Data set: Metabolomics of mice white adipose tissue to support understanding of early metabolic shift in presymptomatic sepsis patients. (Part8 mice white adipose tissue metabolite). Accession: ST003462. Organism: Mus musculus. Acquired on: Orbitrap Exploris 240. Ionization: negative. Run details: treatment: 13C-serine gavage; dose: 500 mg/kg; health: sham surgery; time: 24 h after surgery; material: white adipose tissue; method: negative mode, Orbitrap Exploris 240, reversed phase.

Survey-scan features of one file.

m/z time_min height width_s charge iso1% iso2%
522.777 9.40 3.1e4 8 - - -
463.890 9.41 3.6e4 6 - - -
429.154 9.42 4.7e4 3 - - -
216.870 9.42 4.3e4 15 - - -
214.880 9.42 3.7e4 16 - - -
482.166 9.44 1.9e5 10 1 31 53
492.195 9.44 1.7e5 9 - - -
223.901 9.44 1.2e5 3 - - -
183.856 9.44 1.1e5 3 - - -
520.269 9.44 9.6e4 4 - - -
544.269 9.44 9.3e4 4 - - -
241.914 9.44 7.2e4 11 - - -
505.172 9.44 6.8e4 9 - - -
378.157 9.44 6.4e4 3 - - -
502.224 9.44 6.0e4 9 - - -
494.192 9.44 5.9e4 10 - - -
127.942 9.44 5.7e4 16 - - -
515.201 9.44 5.6e4 7 - - -
361.166 9.44 5.5e4 5 - - -
174.951 9.44 4.8e4 66 - - -
202.929 9.44 3.9e4 21 - - -
285.853 9.44 3.8e4 7 - - -
114.949 9.44 3.6e4 16 - - -
468.816 9.44 3.5e4 10 - - -
186.934 9.44 3.5e4 16 - - -
162.934 9.44 3.4e4 10 - - -
142.929 9.44 3.4e4 11 - - -
357.922 9.44 3.2e4 12 - - -
385.163 9.44 3.1e4 7 - - -
327.831 9.45 6.0e4 17 - - -
794.084 9.45 6.0e4 8 - - -
464.803 9.45 4.5e4 36 - - -
564.198 9.45 4.0e4 7 - - -
263.866 9.45 3.9e4 17 - - -
461.160 9.46 1.4e5 7 - - -
471.115 9.46 1.4e5 5 - - -
410.162 9.46 1.2e5 7 - - -
539.103 9.46 9.8e4 8 1 36 -
675.077 9.46 7.4e4 5 - - -
276.874 9.46 4.8e4 22 - - -
617.045 9.46 4.3e4 3 - - -
121.923 9.46 3.9e4 57 - - -
607.090 9.47 7.7e4 4 - - -
223.951 9.47 5.1e4 22 - - -
204.018 9.47 5.1e4 95 - - -
529.147 9.47 4.3e4 7 - - -
159.887 9.47 4.0e4 18 - - -
616.769 9.47 3.9e4 12 - - -
493.198 9.47 3.9e4 8 - - -
784.055 9.47 3.7e4 7 - - -
132.923 9.47 3.5e4 10 - - -
455.142 9.47 3.5e4 3 - - -
766.696 9.48 4.0e4 6 - - -
624.707 9.48 3.7e4 52 - - -
496.791 9.48 3.7e4 7 - - -
89.941 9.48 3.3e4 8 - - -
102.933 9.49 7.8e4 9 - - -
314.848 9.49 3.7e4 8 - - -
860.678 9.49 3.2e4 7 - - -
219.950 9.50 9.6e4 13 - - -
319.890 9.50 3.6e4 4 - - -
131.944 9.51 3.2e4 16 - - -
171.947 9.52 4.0e4 32 - - -
294.880 9.54 4.8e4 254 - - -
325.906 9.54 3.8e4 51 - - -
594.838 9.54 3.6e4 18 - - -
333.865 9.54 3.2e4 15 - - -
617.358 9.55 1.2e5 4 - - -
219.845 9.55 5.4e4 174 - - -
556.817 9.55 4.5e4 68 - - -
654.806 9.55 3.9e4 30 - - -
591.987 9.55 3.9e4 3 - - -
176.949 9.55 3.2e4 10 - - -
480.811 9.56 4.4e4 48 - - -
184.890 9.56 4.1e4 65 - - -
365.884 9.56 3.2e4 4 - - -
462.878 9.57 8.4e4 44 - - -
666.060 9.58 5.2e4 13 - - -
544.818 9.58 4.5e4 14 - - -
182.902 9.58 3.5e4 40 - - -
221.842 9.58 3.5e4 27 - - -
159.008 9.58 3.2e4 6 - - -
661.384 9.59 6.8e4 4 - - -
188.888 9.59 4.8e4 62 - - -
187.889 9.59 4.4e4 73 - - -
159.887 9.59 3.5e4 5 - - -
157.863 9.59 3.5e4 11 - - -
539.825 9.59 3.4e4 5 - - -
271.874 9.60 3.8e4 36 - - -
204.897 9.60 3.7e4 29 - - -
126.905 9.61 3.4e4 9 - - -
288.936 9.61 3.4e4 8 - - -
187.097 9.61 3.2e4 15 - - -
766.695 9.61 3.2e4 9 - - -
418.846 9.61 3.1e4 8 - - -
124.891 9.61 3.1e4 8 - - -
705.410 9.62 5.9e4 4 - - -
522.777 9.62 3.2e4 5 - - -
102.933 9.63 8.0e4 7 - - -
363.882 9.63 3.9e4 9 - - -
348.839 9.64 3.4e4 31 - - -
407.879 9.64 3.4e4 22 - - -
166.994 9.64 3.3e4 15 - - -
347.841 9.64 3.1e4 9 - - -
477.778 9.64 3.1e4 9 - - -
452.923 9.65 4.3e4 24 - - -
117.000 9.65 3.7e4 24 - - -
204.974 9.65 3.4e4 16 - - -
219.951 9.67 9.5e4 9 - - -
238.858 9.67 3.6e4 13 - - -
223.901 9.68 1.2e5 21 - - -
251.938 9.68 3.6e4 26 - - -
132.923 9.68 3.1e4 4 - - -
172.894 9.69 5.2e4 55 - - -
206.855 9.69 4.6e4 83 - - -
436.060 9.69 4.5e4 3 - - -
617.768 9.69 4.3e4 77 - - -
446.089 9.70 7.5e4 4 - - -
256.921 9.70 3.3e4 8 - - -
343.893 9.70 3.2e4 5 - - -
256.867 9.71 3.6e4 82 - - -
756.740 9.72 3.7e4 29 - - -
530.793 9.72 3.4e4 8 - - -
320.834 9.73 4.2e4 15 - - -
464.803 9.73 4.0e4 16 - - -
507.876 9.73 3.9e4 28 - - -
386.860 9.73 3.7e4 7 - - -
102.933 9.74 7.4e4 8 - - -
608.736 9.74 3.6e4 8 - - -
481.793 9.74 3.2e4 9 - - -
471.327 9.75 6.9e4 3 - - -
606.221 9.75 4.3e4 3 - - -
274.960 9.75 4.1e4 12 - - -
384.874 9.75 3.8e4 7 - - -
790.696 9.75 3.7e4 6 - - -
518.832 9.75 3.5e4 28 - - -
218.952 9.76 4.0e4 36 - - -
327.906 9.76 3.8e4 84 - - -
200.859 9.78 1.3e5 3 - - -
223.901 9.78 1.1e5 10 - - -
145.924 9.78 1.1e5 3 - - -
83.931 9.78 6.0e4 28 - - -
142.929 9.78 4.6e4 15 - - -
131.944 9.78 4.1e4 17 - - -
793.691 9.78 3.8e4 48 - - -
284.878 9.78 3.8e4 11 - - -
306.908 9.78 3.1e4 16 - - -
102.934 9.79 7.7e4 10 - - -
219.950 9.79 7.3e4 6 - - -
402.867 9.79 5.2e4 194 - - -
390.873 9.79 3.7e4 40 - - -
216.871 9.79 3.7e4 9 - - -
235.827 9.79 3.3e4 8 - - -
406.862 9.80 4.0e4 107 - - -
176.949 9.80 3.7e4 17 - - -
394.818 9.80 3.5e4 13 - - -
372.901 9.80 3.4e4 5 - - -
778.711 9.80 3.4e4 15 - - -
162.933 9.80 3.3e4 9 - - -
426.829 9.81 4.1e4 110 - - -
343.893 9.81 3.5e4 19 - - -
136.906 9.81 3.3e4 15 - - -
480.811 9.82 3.8e4 11 - - -
214.880 9.82 3.3e4 12 - - -
204.897 9.82 3.1e4 4 - - -
175.962 9.83 5.3e4 51 - - -
209.919 9.83 3.8e4 6 - - -
174.926 9.84 5.5e4 102 - - -
353.213 9.85 4.7e4 3 - - -
309.857 9.85 3.8e4 55 - - -
744.784 9.85 3.2e4 10 - - -
556.764 9.87 6.2e4 60 - - -
535.808 9.87 3.7e4 7 - - -
146.884 9.87 3.7e4 29 - - -
75.009 9.87 3.3e4 5 - - -
519.779 9.87 3.2e4 8 - - -
517.779 9.89 4.3e4 20 - - -
330.827 9.90 4.0e4 11 - - -
414.851 9.90 4.0e4 28 - - -
223.901 9.91 1.1e5 3 - - -
464.803 9.91 3.9e4 14 - - -
219.950 9.92 9.2e4 13 - - -
227.901 9.92 4.6e4 66 - - -
402.851 9.92 3.2e4 18 - - -
550.800 9.92 3.1e4 12 - - -
241.914 9.93 4.4e4 9 - - -
201.867 9.93 4.2e4 5 - - -
212.911 9.94 1.0e5 6 - - -
102.934 9.94 9.3e4 7 - - -
147.947 9.94 5.3e4 78 - - -
171.947 9.94 4.4e4 4 - - -
156.895 9.94 3.9e4 9 - - -
330.899 9.94 3.7e4 22 - - -
165.894 9.94 3.5e4 6 - - -
372.901 9.94 3.5e4 7 - - -
673.742 9.95 3.1e4 15 - - -
748.723 9.96 3.9e4 6 - - -
320.834 9.96 3.7e4 5 - - -
238.858 9.97 4.3e4 17 - - -
353.200 9.97 3.1e4 5 - - -
672.780 9.99 4.5e4 49 - - -
463.890 9.99 3.4e4 10 - - -
507.875 9.99 3.1e4 5 - - -
195.874 10.00 9.1e4 10 - - -
619.016 10.00 6.0e4 3 - - -
278.890 10.00 5.4e4 28 - - -
100.953 10.00 3.5e4 15 - - -
223.901 10.01 1.3e5 15 - - -
624.755 10.01 4.4e4 68 - - -
557.871 10.01 3.3e4 11 - - -
319.890 10.02 3.5e4 8 - - -
588.331 10.03 1.8e5 4 1 30 -
632.318 10.03 1.1e5 4 - - -
162.933 10.03 4.0e4 5 - - -
141.936 10.03 3.8e4 33 - - -
384.874 10.03 3.7e4 13 - - -
203.074 10.03 3.6e4 18 - - -
178.904 10.03 3.5e4 15 - - -
407.187 10.04 1.3e5 6 - - -
219.951 10.04 1.0e5 14 - - -
475.175 10.04 6.2e4 7 - - -
199.887 10.04 5.8e4 27 - - -
710.261 10.04 5.4e4 3 - - -
553.118 10.04 5.3e4 6 - - -
485.130 10.04 5.1e4 7 - - -
214.926 10.04 3.9e4 8 - - -
204.974 10.04 3.3e4 24 - - -
454.135 10.04 3.3e4 7 - - -
214.880 10.04 3.1e4 9 - - -
134.988 10.04 3.1e4 13 - - -
312.851 10.05 9.6e4 75 - - -
341.076 10.05 6.8e4 3 - - -
390.099 10.05 6.5e4 3 - - -
297.925 10.05 4.7e4 94 - - -
112.988 10.05 4.0e4 8 - - -
624.707 10.05 3.5e4 18 - - -
550.799 10.05 3.4e4 11 - - -
102.933 10.06 7.1e4 4 - - -
424.178 10.06 5.2e4 10 - - -
380.069 10.06 5.1e4 3 - - -
263.866 10.06 5.0e4 26 - - -
308.864 10.06 4.2e4 8 - - -
171.947 10.06 3.5e4 16 - - -
218.952 10.06 3.4e4 7 - - -
309.174 10.06 3.4e4 7 - - -
592.763 10.06 3.3e4 6 - - -
621.106 10.06 3.1e4 5 - - -
141.868 10.06 3.1e4 7 - - -
500.279 10.07 1.0e5 4 - - -
191.932 10.07 5.7e4 28 - - -
357.922 10.07 3.6e4 32 - - -
89.941 10.07 3.3e4 17 - - -
476.278 10.08 1.2e5 4 - - -
274.960 10.08 3.8e4 26 - - -
216.870 10.08 3.7e4 24 - - -
166.994 10.08 3.1e4 6 - - -
102.934 10.09 8.0e4 7 - - -
127.942 10.09 5.7e4 20 - - -
365.884 10.09 3.6e4 27 - - -
507.876 10.09 3.1e4 12 - - -
462.878 10.11 8.6e4 18 - - -
464.164 10.12 3.6e4 49 - - -
816.710 10.12 3.6e4 8 - - -
403.849 10.12 3.1e4 27 - - -
518.831 10.14 3.7e4 19 - - -
100.953 10.14 3.1e4 18 - - -
250.884 10.15 4.8e4 105 - - -
679.705 10.15 4.0e4 11 - - -
118.993 10.15 3.7e4 20 - - -
203.074 10.15 3.3e4 4 - - -
539.825 10.15 3.1e4 14 - - -
271.874 10.16 3.1e4 8 - - -
248.922 10.17 4.0e4 73 - - -
138.899 10.17 3.6e4 3 - - -
204.897 10.17 3.3e4 5 - - -
306.860 10.17 3.2e4 7 - - -
223.901 10.18 1.2e5 9 - - -
284.878 10.18 3.3e4 5 - - -
398.887 10.19 3.9e4 57 - - -
314.848 10.19 3.2e4 7 - - -
219.951 10.20 9.2e4 6 - - -
483.792 10.20 3.4e4 23 - - -
126.905 10.20 3.2e4 21 - - -
257.920 10.22 4.6e4 74 - - -
690.750 10.22 3.4e4 8 - - -
594.838 10.22 3.3e4 14 - - -
535.807 10.22 3.2e4 13 - - -
156.895 10.22 3.1e4 15 - - -
616.768 10.23 3.9e4 5 - - -
305.870 10.23 3.3e4 13 - - -
182.902 10.23 3.2e4 11 - - -
346.863 10.24 4.4e4 175 - - -
348.839 10.24 4.3e4 9 - - -
556.817 10.24 4.3e4 21 - - -
285.853 10.24 3.7e4 11 - - -
293.179 10.24 3.4e4 5 - - -
624.755 10.25 4.5e4 18 - - -
344.864 10.25 3.2e4 9 - - -
134.895 10.26 1.0e5 11 - - -
241.914 10.26 6.6e4 12 - - -
201.867 10.26 5.2e4 13 - - -
223.951 10.26 4.3e4 57 - - -
678.797 10.26 3.8e4 18 - - -
414.851 10.26 3.7e4 7 - - -
130.984 10.26 3.4e4 36 - - -
452.923 10.27 4.2e4 47 - - -
131.944 10.27 3.3e4 14 - - -
369.877 10.27 3.3e4 13 - - -
102.934 10.28 8.3e4 10 - - -
175.962 10.28 5.8e4 34 - - -
271.874 10.28 3.7e4 4 - - -
517.779 10.28 3.4e4 22 - - -
187.873 10.28 3.2e4 4 - - -
263.866 10.29 4.4e4 37 - - -
299.259 10.29 4.3e4 13 - - -
463.890 10.29 3.6e4 14 - - -
147.942 10.29 3.3e4 34 - - -
276.896 10.30 3.6e4 41 - - -
173.876 10.30 3.5e4 12 - - -
219.950 10.31 9.5e4 7 - - -
224.909 10.31 5.0e4 14 - - -
306.908 10.31 3.7e4 13 - - -
302.874 10.31 3.6e4 30 - - -
260.902 10.31 3.4e4 16 - - -
192.890 10.31 3.2e4 9 - - -
223.901 10.33 1.2e5 16 - - -
544.818 10.33 4.6e4 59 - - -
744.784 10.33 3.2e4 12 - - -
176.949 10.33 3.1e4 13 - - -
619.767 10.34 5.7e4 86 - - -
372.901 10.34 3.8e4 19 - - -
535.807 10.34 3.1e4 11 - - -
172.894 10.35 5.3e4 11 - - -
191.932 10.35 5.2e4 43 - - -
349.903 10.35 5.1e4 57 - - -
417.849 10.35 3.7e4 24 - - -
384.874 10.35 3.7e4 11 - - -
530.792 10.35 3.4e4 19 - - -
218.952 10.37 3.4e4 5 - - -
538.801 10.37 3.2e4 12 - - -
328.891 10.37 3.1e4 20 - - -
102.933 10.38 6.2e4 5 - - -
209.919 10.38 4.7e4 5 - - -
404.954 10.38 3.3e4 16 - - -
641.777 10.38 3.1e4 7 - - -
216.870 10.38 3.1e4 7 - - -
349.867 10.39 4.8e4 9 - - -
309.857 10.39 3.5e4 27 - - -
564.331 10.40 1.2e5 4 - - -
393.894 10.40 4.3e4 20 - - -
319.890 10.40 4.1e4 16 - - -
348.839 10.40 3.7e4 7 - - -
790.695 10.40 3.5e4 27 - - -
219.951 10.42 8.3e4 8 - - -
434.153 10.42 3.4e4 15 - - -
333.864 10.42 3.3e4 7 - - -
538.826 10.42 3.1e4 9 - - -
238.858 10.44 4.2e4 46 - - -
118.993 10.44 4.2e4 36 - - -
669.749 10.45 3.9e4 63 - - -
330.899 10.45 3.3e4 38 - - -
141.936 10.45 3.2e4 14 - - -
462.878 10.46 7.9e4 72 - - -
474.781 10.46 4.8e4 196 - - -
231.871 10.46 4.5e4 68 - - -
251.938 10.46 4.0e4 45 - - -
187.098 10.46 3.4e4 14 - - -
606.787 10.46 3.3e4 5 - - -
667.705 10.46 3.2e4 10 - - -
274.960 10.46 3.2e4 11 - - -
266.896 10.47 4.6e4 26 - - -
288.936 10.47 4.3e4 51 - - -
146.884 10.47 4.0e4 12 - - -
539.825 10.47 3.2e4 22 - - -
748.724 10.49 4.3e4 11 - - -
557.871 10.49 3.7e4 9 - - -
320.834 10.49 3.7e4 28 - - -
679.705 10.49 3.6e4 7 - - -
285.853 10.49 3.5e4 8 - - -
166.994 10.49 3.1e4 22 - - -
102.934 10.50 8.5e4 12 - - -
616.768 10.50 3.8e4 7 - - -
507.876 10.50 3.3e4 21 - - -
293.179 10.50 3.3e4 13 - - -
165.894 10.51 4.5e4 15 - - -
206.855 10.52 4.8e4 18 - - -
126.874 10.52 4.7e4 105 - - -
136.906 10.52 3.5e4 41 - - -
394.818 10.52 3.4e4 39 - - -
365.884 10.52 3.4e4 6 - - -
477.778 10.53 3.1e4 24 - - -
576.862 10.54 4.2e4 167 - - -
221.842 10.54 3.4e4 16 - - -
248.922 10.54 3.2e4 7 - - -
342.854 10.56 4.9e4 131 - - -
657.749 10.56 4.8e4 101 - - -
408.842 10.56 3.6e4 9 - - -
450.842 10.57 3.4e4 11 - - -
690.749 10.58 4.2e4 32 - - -
325.907 10.58 3.8e4 11 - - -
